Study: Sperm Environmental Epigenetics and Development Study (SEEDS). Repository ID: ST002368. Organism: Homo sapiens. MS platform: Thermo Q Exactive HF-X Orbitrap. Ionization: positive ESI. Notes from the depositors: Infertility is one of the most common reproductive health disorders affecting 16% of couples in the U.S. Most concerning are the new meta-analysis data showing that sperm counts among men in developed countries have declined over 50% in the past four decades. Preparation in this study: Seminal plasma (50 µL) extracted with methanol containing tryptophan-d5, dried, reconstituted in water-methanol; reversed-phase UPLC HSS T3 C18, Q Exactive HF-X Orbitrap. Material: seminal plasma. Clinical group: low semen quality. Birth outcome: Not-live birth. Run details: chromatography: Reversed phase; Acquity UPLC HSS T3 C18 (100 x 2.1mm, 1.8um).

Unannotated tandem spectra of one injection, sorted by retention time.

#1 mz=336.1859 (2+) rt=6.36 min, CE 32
m/z 336.1866: 100
m/z 313.1836: 77
m/z 110.0713: 26
m/z 313.6859: 25
m/z 290.1813: 24
m/z 123.0444: 19
m/z 165.0550: 16
m/z 281.1768: 13
m/z 304.1797: 12
m/z 119.0493: 12

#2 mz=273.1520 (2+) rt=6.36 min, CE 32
m/z 264.1469: 100
m/z 255.1412: 98
m/z 156.0767: 88
m/z 110.0721: 78
m/z 213.0977: 70
m/z 315.1954: 59
m/z 195.0886: 43
m/z 258.9028: 41
m/z 255.6426: 41
m/z 264.6478: 36

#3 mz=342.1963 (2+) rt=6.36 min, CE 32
m/z 201.1238: 100
m/z 110.0715: 96
m/z 156.0767: 67
m/z 86.0968: 52
m/z 213.0979: 32
m/z 159.0916: 28
m/z 397.1833: 27
m/z 84.0449: 25
m/z 454.2474: 16
m/z 455.2149: 14

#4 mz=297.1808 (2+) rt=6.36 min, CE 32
m/z 299.0619: 100
m/z 283.0308: 21
m/z 281.0515: 21
m/z 300.0639: 8
m/z 265.0195: 8
m/z 81.0697: 5
m/z 73.0468: 3
m/z 267.0019: 3
m/z 84.0810: 3
m/z 297.1838: 3

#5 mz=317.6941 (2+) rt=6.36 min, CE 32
m/z 110.0715: 100
m/z 156.0775: 88
m/z 299.6827: 42
m/z 86.0965: 41
m/z 309.6739: 38
m/z 284.1711: 38
m/z 308.6852: 36
m/z 266.1602: 30
m/z 159.0915: 29
m/z 397.1794: 27

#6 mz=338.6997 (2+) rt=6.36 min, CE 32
m/z 310.1891: 100
m/z 287.1859: 87
m/z 338.6995: 78
m/z 310.6906: 31
m/z 255.1781: 30
m/z 287.6866: 26
m/z 278.1807: 24
m/z 264.1830: 23
m/z 110.0714: 22
m/z 315.6964: 19

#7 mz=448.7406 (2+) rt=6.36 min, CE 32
m/z 110.0715: 100
m/z 448.7409: 72
m/z 213.0982: 29
m/z 684.3837: 16
m/z 269.1248: 12
m/z 656.3864: 12
m/z 286.1513: 10
m/z 72.0809: 10
m/z 411.2247: 9
m/z 585.3133: 9

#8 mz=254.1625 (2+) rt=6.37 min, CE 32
m/z 236.1521: 100
m/z 245.1568: 50
m/z 214.1567: 35
m/z 223.1625: 33
m/z 236.6527: 26
m/z 167.1179: 18
m/z 69.0698: 13
m/z 214.6602: 13
m/z 182.1186: 13
m/z 162.2213: 13

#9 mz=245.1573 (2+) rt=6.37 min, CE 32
m/z 86.0965: 100
m/z 120.0804: 24
m/z 70.0652: 20
m/z 113.0340: 14
m/z 236.1532: 7
m/z 132.1022: 6
m/z 154.0732: 6
m/z 217.1344: 5
m/z 183.9131: 5
m/z 218.8708: 5

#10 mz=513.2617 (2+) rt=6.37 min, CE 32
m/z 110.0715: 100
m/z 513.2629: 59
m/z 84.0445: 47
m/z 201.1239: 28
m/z 213.0978: 20
m/z 86.0965: 20
m/z 655.3629: 16
m/z 101.0710: 11
m/z 813.4272: 10
m/z 129.1023: 10

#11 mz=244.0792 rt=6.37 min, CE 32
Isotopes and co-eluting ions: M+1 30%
m/z 244.0784: 100
m/z 226.0665: 16
m/z 70.0647: 8
m/z 198.1313: 8
m/z 218.8684: 3
m/z 226.0231: 3

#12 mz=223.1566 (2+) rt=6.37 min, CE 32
m/z 225.0431: 100
m/z 227.0222: 10
m/z 207.0325: 9
m/z 214.1515: 7
m/z 188.1178: 4
m/z 209.0103: 3
m/z 174.1205: 3
m/z 226.0432: 3
m/z 84.0810: 3
m/z 225.0806: 2

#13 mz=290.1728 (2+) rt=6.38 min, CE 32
m/z 114.1027: 100
m/z 290.1710: 71
m/z 281.1677: 69
m/z 135.0805: 60
m/z 237.1604: 56
m/z 246.1658: 53
m/z 272.1636: 50
m/z 337.2613: 50
m/z 278.2088: 39
m/z 258.1664: 32

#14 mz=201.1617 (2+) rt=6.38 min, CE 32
m/z 192.1567: 100
m/z 173.0494: 75
m/z 159.0130: 58
m/z 86.0964: 39
m/z 171.1331: 24
m/z 139.1169: 23
m/z 191.0588: 21
m/z 152.1251: 20
m/z 166.1235: 19
m/z 156.1030: 19

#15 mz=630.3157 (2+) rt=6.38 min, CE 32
m/z 185.1650: 100
m/z 110.0715: 60
m/z 837.9245: 54
m/z 773.8987: 46
m/z 101.0711: 41
m/z 213.1598: 38
m/z 129.1024: 33
m/z 829.4250: 28
m/z 828.9214: 26
m/z 837.4245: 25

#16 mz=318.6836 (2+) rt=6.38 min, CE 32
m/z 309.6793: 100
m/z 110.0714: 88
m/z 84.0808: 57
m/z 156.0770: 39
m/z 300.6807: 33
m/z 310.1836: 29
m/z 287.1700: 22
m/z 284.1700: 20
m/z 218.8690: 20
m/z 220.8847: 19

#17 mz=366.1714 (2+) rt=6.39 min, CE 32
m/z 110.0716: 100
m/z 84.0443: 74
m/z 72.0808: 43
m/z 136.0760: 35
m/z 84.0812: 32
m/z 138.0558: 31
m/z 156.0753: 22
m/z 130.0486: 20
m/z 393.7253: 18
m/z 348.1742: 18

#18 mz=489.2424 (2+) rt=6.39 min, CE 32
m/z 86.0965: 100
m/z 84.0445: 91
m/z 201.1238: 53
m/z 110.0718: 39
m/z 101.0711: 32
m/z 132.1028: 22
m/z 654.6908: 21
m/z 691.6962: 18
m/z 129.1026: 13
m/z 697.3652: 11

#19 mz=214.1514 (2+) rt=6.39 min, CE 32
m/z 183.9121: 100
m/z 201.9236: 41
m/z 214.1550: 40
m/z 203.9396: 25
m/z 168.9259: 21
m/z 217.9534: 16
m/z 168.1020: 14
m/z 186.9336: 13
m/z 129.0654: 12
m/z 219.9362: 12

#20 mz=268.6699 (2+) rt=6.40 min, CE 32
m/z 259.1727: 100
m/z 250.1685: 95
m/z 114.1028: 90
m/z 246.1649: 79
m/z 81.0700: 78
m/z 237.1609: 75
m/z 259.6676: 50
m/z 415.2945: 50
m/z 76.0393: 49
m/z 99.0806: 44

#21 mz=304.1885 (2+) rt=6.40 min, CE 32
m/z 84.0445: 100
m/z 81.0698: 82
m/z 130.0499: 75
m/z 84.0810: 72
m/z 76.0396: 49
m/z 491.2863: 46
m/z 295.1807: 40
m/z 99.0810: 39
m/z 218.8698: 37
m/z 415.2995: 33

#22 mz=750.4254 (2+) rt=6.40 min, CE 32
m/z 750.4260: 100
m/z 741.9143: 32
m/z 129.1023: 32
m/z 741.4316: 19
m/z 742.3990: 14
m/z 214.1552: 14
m/z 196.1448: 12
m/z 240.1348: 11
m/z 147.0764: 10
m/z 197.1281: 10

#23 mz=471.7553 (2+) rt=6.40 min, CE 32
m/z 712.4122: 100
m/z 203.1029: 87
m/z 231.0977: 57
m/z 74.0601: 49
m/z 471.7550: 35
m/z 140.0710: 31
m/z 84.0446: 25
m/z 462.7495: 24
m/z 713.4111: 24
m/z 168.0655: 20

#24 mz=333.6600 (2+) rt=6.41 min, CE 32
m/z 315.6468: 100
m/z 153.0408: 91
m/z 292.6467: 58
m/z 324.6553: 54
m/z 165.0550: 50
m/z 315.1996: 42
m/z 316.1525: 42
m/z 314.2142: 36
m/z 84.0811: 35
m/z 147.0443: 28

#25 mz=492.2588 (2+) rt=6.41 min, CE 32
m/z 110.0713: 100
m/z 492.2602: 84
m/z 86.0964: 48
m/z 136.0760: 47
m/z 201.1237: 41
m/z 84.0807: 37
m/z 84.0445: 33
m/z 70.0652: 28
m/z 129.1019: 24
m/z 448.3110: 23

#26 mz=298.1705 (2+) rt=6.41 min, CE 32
m/z 227.6569: 100
m/z 87.0554: 48
m/z 218.6518: 37
m/z 481.3275: 35
m/z 241.6546: 33
m/z 228.1584: 28
m/z 213.6598: 27
m/z 236.6623: 26
m/z 219.1464: 25
m/z 99.0078: 25

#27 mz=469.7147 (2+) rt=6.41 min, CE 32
m/z 110.0715: 100
m/z 86.0965: 72
m/z 227.1390: 52
m/z 129.1029: 30
m/z 84.0807: 23
m/z 84.0445: 23
m/z 87.0554: 20
m/z 228.1369: 18
m/z 112.1125: 18
m/z 88.0395: 17

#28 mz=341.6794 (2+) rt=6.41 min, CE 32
m/z 201.1234: 100
m/z 156.0770: 86
m/z 86.0965: 49
m/z 110.0714: 44
m/z 455.2245: 23
m/z 88.0394: 9
m/z 269.1607: 9
m/z 84.0806: 9
m/z 183.1135: 9
m/z 141.1021: 9

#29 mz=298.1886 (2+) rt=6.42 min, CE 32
m/z 227.6569: 100
m/z 87.0555: 48
m/z 481.3273: 39
m/z 218.6513: 30
m/z 241.6543: 28
m/z 236.6622: 27
m/z 219.1458: 27
m/z 210.1393: 26
m/z 228.1583: 24
m/z 99.0080: 24

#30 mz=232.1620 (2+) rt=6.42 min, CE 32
m/z 183.9125: 100
m/z 85.0286: 74
m/z 217.9538: 46
m/z 143.0701: 25
m/z 199.9432: 23
m/z 201.9227: 22
m/z 173.0817: 22
m/z 213.9583: 18
m/z 223.1541: 16
m/z 86.0967: 15
